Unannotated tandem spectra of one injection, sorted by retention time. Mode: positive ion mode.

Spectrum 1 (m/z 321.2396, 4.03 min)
109.0779  21%
129.1263  21%
176.9794  22%
216.2349  23%
244.9702  23%
257.0188  21%
279.1503  26%
319.1574  21%
319.2263  44%
321.2436  100%

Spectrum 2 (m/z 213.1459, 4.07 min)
109.0641  7%
140.0601  8%
158.0253  7%
171.1378  7%
186.9925  7%
189.0451  7%
195.1369  15%
195.1725  12%
205.0585  7%
213.1474  100%

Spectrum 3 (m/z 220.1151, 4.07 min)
114.9838  33%
133.1011  28%
148.0645  59%
154.0576  24%
157.0720  28%
161.0108  66%
176.9932  34%
179.0273  100%
180.1413  64%
201.0462  25%

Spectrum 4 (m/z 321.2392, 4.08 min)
85.0993  11%
93.0468  14%
219.0346  10%
235.0917  13%
261.0829  10%
273.1422  11%
301.1599  10%
319.1514  15%
319.2315  10%
321.2391  100%

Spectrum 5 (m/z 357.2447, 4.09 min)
95.0857  76%
151.1105  47%
193.1630  47%
213.9644  52%
215.1036  51%
228.1588  47%
337.2226  55%
339.2353  100%
341.2458  93%
355.3021  53%

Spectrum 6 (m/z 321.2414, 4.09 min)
105.0667  6%
207.1326  16%
209.1787  7%
247.9844  6%
259.1186  7%
281.1213  7%
285.1859  10%
305.1724  10%
319.2240  16%
321.2405  100%

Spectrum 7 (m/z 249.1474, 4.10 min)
101.0612  78%
105.0685  81%
123.0125  85%
136.0758  92%
139.0736  81%
147.0503  74%
187.1123  86%
200.1264  77%
217.1082  100%
225.0547  95%

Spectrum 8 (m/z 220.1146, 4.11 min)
84.9603  54%
114.9530  31%
130.0589  25%
136.9514  28%
148.0667  49%
161.0113  83%
168.0798  50%
179.0247  100%
186.9977  42%
203.0594  28%

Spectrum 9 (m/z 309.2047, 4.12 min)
155.0755  15%
199.0610  17%
207.0564  17%
265.0784  37%
275.2812  15%
284.0836  21%
291.1919  30%
293.2158  20%
307.1882  54%
309.2037  100%

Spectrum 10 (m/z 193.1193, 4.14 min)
108.9828  13%
128.0527  13%
133.0192  34%
152.1198  12%
163.0468  21%
170.9948  16%
171.0338  21%
172.9844  15%
174.9744  13%
193.1179  100%

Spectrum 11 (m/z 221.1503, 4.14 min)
84.9615  29%
158.0824  15%
161.0120  33%
163.0251  38%
172.1184  17%
177.0549  14%
179.0221  100%
179.0931  15%
181.0365  38%
221.1502  68%

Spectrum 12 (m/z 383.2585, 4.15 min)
114.0910  11%
169.1978  11%
178.0587  14%
184.1347  14%
228.0798  12%
254.1470  11%
309.1518  11%
327.1053  11%
381.2443  73%
383.2590  100%

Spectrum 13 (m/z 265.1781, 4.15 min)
84.9587  13%
95.0893  22%
137.1310  13%
163.0269  62%
179.1046  18%
181.0373  100%
182.0413  28%
185.0775  16%
209.1573  14%
265.1786  100%

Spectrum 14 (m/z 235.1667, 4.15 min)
136.1167  24%
153.0884  24%
173.0841  24%
176.9775  29%
193.0770  23%
193.1256  31%
194.1106  25%
199.1773  27%
204.1097  24%
235.1680  100%

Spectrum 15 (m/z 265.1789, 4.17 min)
84.9588  22%
136.0785  18%
163.0258  42%
181.0399  83%
207.1061  17%
223.0859  21%
229.1630  24%
234.1394  25%
247.0649  19%
265.1762  100%

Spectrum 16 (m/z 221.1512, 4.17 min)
84.9592  79%
87.9795  27%
161.0082  70%
162.0139  34%
179.0234  82%
181.0365  34%
182.0793  24%
193.0378  22%
210.0917  22%
221.1521  100%

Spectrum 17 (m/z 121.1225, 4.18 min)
79.0751  28%
93.0722  3%
102.9730  13%
103.1118  93%
121.1233  100%

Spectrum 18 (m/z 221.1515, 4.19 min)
84.9731  14%
109.0715  15%
143.0020  24%
148.0655  29%
154.9628  16%
179.0215  75%
181.0379  59%
203.0351  15%
203.0947  16%
221.1527  100%

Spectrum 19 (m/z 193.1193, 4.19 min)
95.1206  23%
101.0580  23%
115.0079  19%
117.0231  18%
127.1071  21%
130.9972  18%
134.9736  21%
152.0773  22%
171.0850  25%
193.1203  100%

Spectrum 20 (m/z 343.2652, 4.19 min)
114.0882  27%
207.1333  42%
291.1931  25%
298.1556  27%
307.1859  34%
309.2063  36%
325.2588  100%
341.2053  45%
341.2570  46%
343.2650  80%

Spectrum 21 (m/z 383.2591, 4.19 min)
154.0264  12%
173.0086  11%
185.0905  12%
199.0618  11%
223.1265  13%
263.1222  11%
271.1765  12%
365.2509  12%
381.2413  100%
383.2592  95%

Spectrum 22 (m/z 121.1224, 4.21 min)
79.0743  52%
102.9678  9%
103.1102  100%
121.1232  98%

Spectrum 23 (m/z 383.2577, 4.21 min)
93.0301  8%
155.1114  7%
250.1616  8%
287.1575  9%
323.0814  6%
341.0760  9%
365.9900  7%
381.1831  7%
381.2434  51%
383.2589  100%

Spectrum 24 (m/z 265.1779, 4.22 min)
84.9602  9%
163.0305  19%
180.0187  13%
181.0387  53%
199.0484  14%
223.0834  13%
225.1423  15%
245.1452  11%
249.1845  12%
265.1755  100%

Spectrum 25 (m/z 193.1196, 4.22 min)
117.0895  23%
122.0744  30%
135.0377  26%
140.0598  30%
150.9896  28%
151.0247  73%
163.0322  22%
175.0377  27%
183.0240  22%
193.1216  100%

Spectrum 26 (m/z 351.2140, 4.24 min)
240.1149  33%
243.0492  21%
251.0894  34%
265.1658  38%
291.1107  32%
291.1736  22%
307.2117  26%
331.2321  23%
349.1973  100%
349.2493  30%

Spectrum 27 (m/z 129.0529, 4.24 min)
111.0811  13%
112.0579  19%
129.0536  100%

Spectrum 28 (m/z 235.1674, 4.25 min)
115.0095  28%
174.9948  27%
190.1021  25%
190.1208  40%
193.0353  27%
204.0864  22%
207.1530  25%
209.0477  25%
212.0598  25%
235.1686  100%

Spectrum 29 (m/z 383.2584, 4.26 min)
116.0784  6%
125.0951  8%
154.0560  6%
211.1282  7%
227.0723  7%
229.1658  5%
269.1526  7%
381.2008  7%
381.2411  62%
383.2605  100%

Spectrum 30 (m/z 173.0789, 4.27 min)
132.0831  9%
133.0135  13%
136.1188  14%
139.1124  16%
148.9880  17%
157.1214  31%
167.0058  12%
173.0783  100%

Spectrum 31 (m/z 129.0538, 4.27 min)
87.0019  4%
97.0262  17%
127.0443  11%
129.0547  100%

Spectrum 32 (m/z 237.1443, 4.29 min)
91.0506  59%
107.9667  73%
137.0665  82%
139.1161  64%
148.0640  100%
167.1416  72%
179.1079  62%
188.9891  84%
206.1332  77%
219.1410  70%

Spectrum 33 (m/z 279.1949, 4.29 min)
93.0664  65%
149.0228  84%
181.1664  68%
193.0714  63%
200.2009  80%
221.1908  73%
223.1723  100%
239.1664  90%
243.1773  62%
261.1415  77%

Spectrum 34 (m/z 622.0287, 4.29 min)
315.1579  9%
327.1744  8%
329.9645  7%
337.2520  11%
351.2147  6%
381.2310  8%
425.2474  7%
439.9865  7%
509.1062  10%
622.0303  100%

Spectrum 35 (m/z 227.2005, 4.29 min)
121.0974  36%
135.1234  29%
147.0291  29%
185.1564  47%
191.1832  29%
199.0782  32%
209.1524  69%
209.1906  36%
223.0589  30%
227.2001  100%

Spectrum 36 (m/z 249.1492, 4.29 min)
109.1162  25%
135.1142  31%
136.0722  35%
153.1253  37%
154.0929  25%
170.1112  30%
171.1379  57%
204.0873  33%
207.1376  43%
249.1495  100%

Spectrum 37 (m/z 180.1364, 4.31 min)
95.0130  23%
97.0073  89%
109.1013  23%
120.0259  28%
121.1254  22%
123.0804  21%
139.0537  54%
140.0553  20%
174.0444  24%
180.1370  100%

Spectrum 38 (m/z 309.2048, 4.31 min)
101.0585  18%
247.0781  18%
249.1105  12%
249.1379  12%
251.1948  13%
275.2053  11%
285.0852  11%
291.1548  12%
307.1866  47%
309.2052  100%

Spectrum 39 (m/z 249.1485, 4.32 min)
85.0629  15%
101.0740  11%
115.0794  15%
135.1160  12%
136.0805  15%
171.1357  44%
189.1439  16%
192.1159  13%
227.1481  11%
249.1453  100%

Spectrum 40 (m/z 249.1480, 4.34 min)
136.0753  23%
153.1265  21%
154.0806  12%
154.1290  23%
164.0690  12%
171.1409  31%
200.0964  12%
209.0389  26%
233.1027  13%
249.1469  100%

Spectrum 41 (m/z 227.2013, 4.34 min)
93.0705  22%
95.0891  24%
99.0015  24%
178.0894  28%
208.1362  38%
209.1518  41%
209.1869  29%
211.1424  29%
211.1674  28%
227.1977  100%

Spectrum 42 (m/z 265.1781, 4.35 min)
153.0869  17%
163.0275  34%
180.0321  30%
181.0352  47%
181.9991  19%
185.0479  15%
196.2094  14%
199.0500  27%
225.0601  19%
265.1751  100%

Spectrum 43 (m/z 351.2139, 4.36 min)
110.0977  11%
209.0934  11%
223.1182  15%
251.1267  16%
255.1298  10%
293.1779  12%
298.1983  10%
317.2120  16%
349.1931  25%
351.2176  100%

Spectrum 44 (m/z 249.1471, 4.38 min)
94.0633  21%
121.1014  17%
171.1359  24%
181.0420  12%
189.0978  14%
191.0927  13%
206.1090  15%
231.0938  12%
238.9925  13%
249.1496  100%

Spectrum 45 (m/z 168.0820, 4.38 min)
95.0867  59%
115.0070  22%
117.0562  72%
124.0808  45%
125.0598  40%
133.0143  54%
133.0356  48%
141.0874  45%
151.0242  100%
151.1472  76%

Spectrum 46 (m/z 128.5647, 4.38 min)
93.0582  82%
100.0429  73%
101.0233  74%
108.0593  19%
109.0456  100%

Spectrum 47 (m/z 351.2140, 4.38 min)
186.1024  16%
193.1199  26%
224.9849  15%
225.1170  14%
237.1849  17%
263.1529  15%
271.1608  14%
349.1960  47%
349.2652  29%
351.2130  100%

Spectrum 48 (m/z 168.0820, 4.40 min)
107.0738  39%
115.0068  31%
116.0467  100%
126.0660  61%
126.1502  16%
133.0184  43%
150.1026  23%
150.9783  42%
160.1177  5%

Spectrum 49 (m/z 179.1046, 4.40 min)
97.0099  79%
121.1022  71%
136.0784  51%
137.0383  48%
148.0648  54%
157.0719  50%
161.0144  100%
163.1379  46%
168.9861  47%
170.9972  64%

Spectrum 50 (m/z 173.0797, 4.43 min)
79.0536  11%
113.0218  20%
114.0912  13%
123.0826  12%
130.0374  16%
137.1395  11%
148.9899  11%
151.0309  8%
157.1223  36%
173.0801  100%

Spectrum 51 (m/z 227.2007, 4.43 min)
81.0733  77%
110.1033  100%
114.0887  52%
121.1004  90%
151.1430  71%
173.0685  68%
174.0909  61%
175.1505  83%
177.0842  52%
211.1631  88%

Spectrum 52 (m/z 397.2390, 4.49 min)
285.1925  1%
286.2822  2%
291.1676  1%
311.1607  2%
377.2141  2%
379.2487  2%
379.3092  1%
395.2225  44%
395.2811  2%
397.2368  100%

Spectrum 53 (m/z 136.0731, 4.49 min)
91.0542  13%
95.0508  25%
108.0682  21%
114.0399  15%
118.0639  19%
136.0770  100%

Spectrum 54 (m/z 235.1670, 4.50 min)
97.0778  23%
101.0586  38%
109.1037  21%
131.0534  26%
185.1254  29%
191.0326  24%
199.1044  26%
200.9272  24%
201.0934  23%
235.1674  100%

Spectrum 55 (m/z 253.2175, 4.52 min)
113.0932  59%
125.0970  60%
132.0113  54%
143.9758  70%
187.1307  62%
195.1374  100%
209.1500  62%
211.1175  54%
233.1212  70%
237.1853  69%

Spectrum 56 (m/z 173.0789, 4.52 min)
85.0633  14%
95.0189  15%
114.0895  14%
119.0571  12%
146.0687  9%
154.1292  9%
173.0798  100%

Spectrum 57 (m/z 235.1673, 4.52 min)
75.0452  16%
101.0944  19%
181.1587  12%
194.0677  18%
195.0467  16%
211.0059  12%
219.0481  12%
220.0478  16%
233.0776  12%
235.1665  100%

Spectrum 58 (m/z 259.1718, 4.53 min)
176.9784  42%
179.0216  32%
201.0939  30%
219.0305  100%
219.0572  34%
223.1655  57%
225.1839  58%
240.2644  35%
241.1827  76%
241.2128  34%

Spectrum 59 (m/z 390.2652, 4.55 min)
149.0236  20%
169.1064  16%
222.1073  17%
321.2244  19%
334.1936  16%
337.2205  100%
338.2305  25%
339.2312  26%
355.2358  68%
357.2432  64%

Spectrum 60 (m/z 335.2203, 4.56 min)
163.0841  7%
216.1420  5%
251.1718  7%
266.0869  6%
275.0582  7%
295.2188  8%
299.2084  6%
317.2120  10%
333.2050  24%
335.2196  100%

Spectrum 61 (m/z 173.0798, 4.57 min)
96.0072  4%
131.9737  12%
144.1130  13%
146.0691  8%
151.0311  17%
154.1287  7%
164.9890  11%
173.0802  100%

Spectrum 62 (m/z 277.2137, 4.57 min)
95.0849  24%
97.0726  26%
107.0863  25%
114.0881  25%
181.1568  47%
199.1711  24%
219.0370  37%
231.0592  26%
261.1407  26%
277.2103  100%

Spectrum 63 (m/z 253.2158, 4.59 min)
81.0773  21%
84.0444  24%
101.0785  21%
123.1181  23%
145.1019  26%
151.1496  23%
210.1298  22%
236.1122  27%
237.1318  26%
253.2129  100%

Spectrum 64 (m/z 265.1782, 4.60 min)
121.0658  16%
145.0174  18%
159.0500  15%
163.0288  37%
169.0703  15%
179.1486  16%
180.0190  21%
181.0401  65%
237.1331  26%
265.1762  100%

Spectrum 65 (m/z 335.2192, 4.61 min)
123.1150  4%
161.0534  3%
221.1573  4%
234.9548  5%
273.1896  3%
299.2039  5%
301.2137  4%
310.1594  3%
333.2043  26%
335.2196  100%

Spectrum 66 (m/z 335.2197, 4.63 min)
225.1066  5%
252.9794  6%
267.0964  6%
284.1056  5%
293.1722  5%
299.2019  6%
324.1338  6%
333.2061  32%
333.3358  5%
335.2201  100%

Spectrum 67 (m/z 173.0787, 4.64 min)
90.9491  10%
95.0846  6%
109.1038  7%
114.0896  9%
116.0065  7%
133.0168  16%
148.9850  13%
154.1347  6%
155.1362  5%
173.0827  100%

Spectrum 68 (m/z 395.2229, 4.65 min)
154.0910  2%
172.1229  2%
273.1678  2%
314.1217  2%
337.1092  2%
358.2568  2%
377.2134  2%
379.2241  3%
393.2058  3%
395.2213  100%

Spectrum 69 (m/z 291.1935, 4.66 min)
83.0846  5%
95.0848  5%
111.0789  5%
125.0964  6%
177.1614  7%
189.1588  5%
195.0786  6%
231.1289  6%
275.2002  5%
291.1930  100%

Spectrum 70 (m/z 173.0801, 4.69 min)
112.0671  15%
114.0931  15%
116.0503  10%
126.0920  10%
127.0856  9%
146.0745  8%
151.0269  12%
156.0067  9%
158.0737  12%
173.0794  100%

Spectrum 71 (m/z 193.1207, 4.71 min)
87.0478  15%
101.0567  15%
137.0602  40%
151.0748  13%
163.0572  19%
167.9998  19%
177.0451  14%
177.0817  19%
177.0978  16%
193.1190  100%

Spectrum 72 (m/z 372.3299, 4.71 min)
95.0174  12%
218.1977  12%
253.1242  12%
273.2242  13%
337.2194  100%
353.2887  16%
355.2324  42%
355.2968  33%
370.3100  18%
372.3277  45%

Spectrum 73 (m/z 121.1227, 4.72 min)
79.0743  37%
103.1100  40%
104.1145  9%
121.1224  100%

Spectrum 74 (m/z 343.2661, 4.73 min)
240.2320  40%
243.1777  14%
247.2463  18%
291.1953  18%
309.2067  16%
325.2589  100%
326.2555  33%
341.2181  15%
341.2512  30%
343.2668  86%

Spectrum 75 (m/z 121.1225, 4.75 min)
79.0746  68%
102.9690  12%
103.1119  47%
104.1151  21%
121.1218  100%

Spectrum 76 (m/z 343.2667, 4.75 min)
95.0129  11%
240.2325  100%
241.2333  12%
245.1564  5%
287.2163  5%
323.2425  11%
324.2482  8%
325.2549  55%
326.2574  8%
341.2582  12%

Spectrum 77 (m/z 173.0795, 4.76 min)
93.0658  3%
114.0923  7%
115.0898  4%
119.0556  2%
130.0382  9%
139.0743  8%
140.0195  8%
173.0805  100%

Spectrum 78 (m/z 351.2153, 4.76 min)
101.0624  23%
165.1374  23%
209.0732  20%
237.1532  31%
239.1180  31%
265.1424  25%
307.2125  40%
334.2059  35%
349.1990  29%
351.2168  100%

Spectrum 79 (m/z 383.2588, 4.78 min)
137.0990  5%
185.1191  4%
187.0716  4%
265.0611  4%
307.1549  6%
323.1100  6%
327.0925  5%
365.2641  6%
381.2410  58%
383.2595  100%

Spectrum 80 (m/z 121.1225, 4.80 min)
79.0751  65%
103.1121  100%
105.0742  5%
121.1203  73%

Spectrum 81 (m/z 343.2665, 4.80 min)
129.0388  8%
217.1231  9%
231.1405  11%
240.2316  18%
322.0119  8%
325.2562  100%
326.2576  17%
327.2706  9%
341.2530  34%
343.2645  85%

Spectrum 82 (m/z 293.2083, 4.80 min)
113.0592  7%
138.1243  7%
156.9890  8%
166.1317  8%
213.1807  6%
235.1675  13%
249.0247  7%
251.0913  9%
291.1923  37%
293.2086  100%

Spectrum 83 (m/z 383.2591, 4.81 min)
114.1015  3%
123.1329  4%
129.0538  7%
243.1195  3%
309.1368  4%
319.1497  3%
324.1138  3%
381.1783  3%
381.2411  66%
383.2580  100%

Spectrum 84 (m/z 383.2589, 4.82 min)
101.0747  4%
114.0900  7%
174.9848  4%
259.1246  5%
301.1514  4%
365.2736  4%
381.1989  5%
381.2443  70%
381.2912  7%
383.2604  100%

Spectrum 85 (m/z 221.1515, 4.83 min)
136.9539  14%
161.0132  12%
161.0981  11%
172.1126  10%
176.1253  13%
177.0529  9%
179.0237  46%
181.0425  30%
181.1052  17%
221.1503  100%

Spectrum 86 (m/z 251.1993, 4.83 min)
119.0834  13%
157.1231  16%
169.0915  21%
169.1552  15%
178.1395  16%
184.0892  17%
195.0988  14%
211.0783  17%
249.1851  13%
251.1997  100%

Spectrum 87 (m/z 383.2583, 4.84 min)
98.1160  3%
173.1562  3%
205.1936  3%
230.1319  3%
268.1969  3%
275.0642  3%
331.2141  4%
338.1785  3%
381.2415  66%
383.2593  100%

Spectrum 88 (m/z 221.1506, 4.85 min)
84.9594  17%
154.9642  14%
157.0703  16%
161.0119  14%
163.0424  12%
165.1293  11%
179.0248  52%
181.0392  58%
218.1361  12%
221.1497  100%

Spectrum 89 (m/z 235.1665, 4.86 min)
83.0845  12%
174.1456  10%
177.0749  10%
182.0948  12%
193.1227  11%
193.9507  16%
195.0959  13%
211.0111  17%
214.1479  16%
235.1674  100%

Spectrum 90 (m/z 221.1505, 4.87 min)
84.9632  9%
149.1391  8%
154.9643  15%
161.0160  12%
161.0952  16%
163.0272  27%
178.9948  8%
179.0250  22%
181.0356  22%
221.1510  100%

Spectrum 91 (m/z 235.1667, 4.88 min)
101.0594  31%
123.1197  19%
124.1058  17%
135.0315  18%
169.0342  19%
175.0834  19%
193.9817  22%
211.0014  19%
233.0483  24%
235.1687  100%

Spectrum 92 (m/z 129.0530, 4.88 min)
88.0234  9%
93.0581  15%
113.9635  10%
129.0515  100%

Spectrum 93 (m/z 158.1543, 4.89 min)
99.0421  10%
116.0493  16%
117.0742  7%
118.0229  7%
156.0331  9%
158.1539  100%

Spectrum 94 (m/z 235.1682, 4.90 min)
101.0603  13%
111.0481  14%
133.0202  13%
141.1355  13%
147.0926  14%
151.1104  12%
177.0742  11%
191.0399  10%
203.1283  10%
235.1703  100%

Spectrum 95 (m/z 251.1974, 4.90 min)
101.0584  77%
157.0721  60%
161.1281  64%
169.1221  55%
179.1425  99%
212.0002  63%
224.0970  54%
233.1499  100%
249.2472  63%
251.1938  79%

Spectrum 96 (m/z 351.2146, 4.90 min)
163.0724  34%
207.1006  24%
221.1164  17%
264.1682  19%
286.2132  18%
291.1890  28%
293.1930  17%
349.1955  28%
349.2620  32%
351.2165  100%

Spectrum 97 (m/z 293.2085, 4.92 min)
99.0439  6%
165.1301  7%
193.1218  9%
207.1355  9%
211.1696  7%
233.1280  6%
235.1651  11%
253.1753  9%
291.1951  35%
293.2110  100%

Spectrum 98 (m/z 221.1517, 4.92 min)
84.9617  16%
143.0040  8%
148.0685  14%
163.0267  12%
172.1225  12%
178.1002  9%
181.0402  30%
200.1260  9%
201.0579  9%
221.1522  100%

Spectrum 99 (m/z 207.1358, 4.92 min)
97.0760  37%
147.9833  28%
166.0810  28%
178.9974  15%
179.0624  17%
182.0269  17%
185.0391  25%
185.0896  35%
189.1045  22%
207.1329  100%

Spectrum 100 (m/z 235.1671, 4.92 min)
138.0679  16%
159.1065  15%
174.1242  21%
192.0984  19%
193.0799  23%
193.1734  16%
194.1230  16%
211.0162  18%
219.0586  16%
235.1664  100%

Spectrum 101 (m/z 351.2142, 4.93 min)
124.0332  16%
187.0286  18%
195.1006  26%
207.1074  26%
208.1027  18%
217.1553  21%
235.0938  23%
349.1945  33%
349.2599  28%
351.2113  100%

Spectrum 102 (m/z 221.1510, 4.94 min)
118.9413  14%
138.9467  9%
161.0107  13%
179.0233  26%
180.0356  13%
180.0965  21%
181.0398  47%
181.0968  12%
189.0069  9%
221.1495  100%

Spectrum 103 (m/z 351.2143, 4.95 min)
101.0647  21%
171.0092  41%
237.1173  26%
269.1076  23%
279.1983  23%
334.1830  22%
349.1963  46%
349.2246  31%
349.2547  32%
351.2140  100%

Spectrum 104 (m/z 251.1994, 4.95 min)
105.0680  14%
120.0459  17%
127.0751  17%
174.1011  16%
180.1442  14%
184.1297  15%
193.1202  19%
211.1302  26%
217.1968  26%
251.2022  100%

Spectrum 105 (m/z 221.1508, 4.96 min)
131.9759  11%
136.9538  14%
161.0125  21%
163.0311  18%
177.0599  11%
179.0264  45%
180.0126  11%
181.0379  33%
185.1990  11%
221.1524  100%

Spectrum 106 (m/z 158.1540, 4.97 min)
98.9801  6%
102.0927  21%
105.0396  41%
112.1154  16%
114.0416  21%
115.0065  18%
125.0568  37%
130.9778  16%
133.0195  16%
158.1551  100%

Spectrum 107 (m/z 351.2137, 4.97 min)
151.1023  13%
168.0662  12%
172.0137  12%
249.1427  14%
252.1359  13%
265.1357  15%
349.2000  22%
349.2336  13%
349.2665  30%
351.2115  100%

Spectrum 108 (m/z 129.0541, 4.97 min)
83.0846  9%
129.0533  100%

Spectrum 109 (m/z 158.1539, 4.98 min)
97.0958  6%
99.0549  9%
99.0827  9%
102.0983  8%
123.0825  11%
125.0536  12%
133.0184  11%
151.0267  9%
153.0484  8%
158.1527  100%

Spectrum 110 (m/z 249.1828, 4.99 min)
84.9618  8%
95.0833  14%
139.1457  9%
147.0577  9%
176.1165  8%
178.0936  8%
189.0964  13%
213.1867  10%
228.1316  13%
249.1811  100%

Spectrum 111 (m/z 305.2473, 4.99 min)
125.0963  13%
135.1157  13%
209.1943  12%
235.0625  13%
239.1156  12%
265.0751  15%
265.1452  12%
265.1665  12%
289.2818  18%
305.2439  100%

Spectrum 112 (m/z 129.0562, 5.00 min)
128.0248  34%
128.0730  34%
128.1350  24%
129.0526  100%
129.1250  24%

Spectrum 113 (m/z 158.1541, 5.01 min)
83.0372  5%
108.0432  7%
116.0509  5%
117.0424  4%
123.0788  4%
125.0526  10%
126.0591  4%
135.0485  5%
153.0432  3%
158.1519  100%

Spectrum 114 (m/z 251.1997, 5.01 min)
99.0830  26%
101.0594  33%
193.1235  27%
195.0677  20%
197.1172  21%
200.0944  32%
209.0371  25%
229.1249  20%
234.9476  22%
251.2007  100%

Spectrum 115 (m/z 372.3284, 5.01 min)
77.0163  26%
149.0610  29%
199.1198  32%
277.2851  34%
283.0999  29%
337.2163  43%
351.1794  30%
355.2264  40%
355.3018  60%
372.3277  100%

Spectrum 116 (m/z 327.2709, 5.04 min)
207.1725  17%
218.1387  19%
241.1045  24%
261.1163  20%
275.2014  24%
285.1527  24%
293.2117  26%
294.2266  19%
309.2161  28%
327.2713  100%

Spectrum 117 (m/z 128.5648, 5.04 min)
111.0554  100%

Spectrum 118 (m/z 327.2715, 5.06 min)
241.1103  14%
243.0961  32%
261.1095  15%
299.1530  17%
309.2237  21%
311.2220  15%
312.2364  14%
325.2198  15%
325.2587  16%
327.2725  100%

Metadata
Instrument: maXis
Run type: blank
Method: C18 reverse phase, ESI positive, maXis
Dataset: Shiseido skin samples
Tags: skin, beauty products
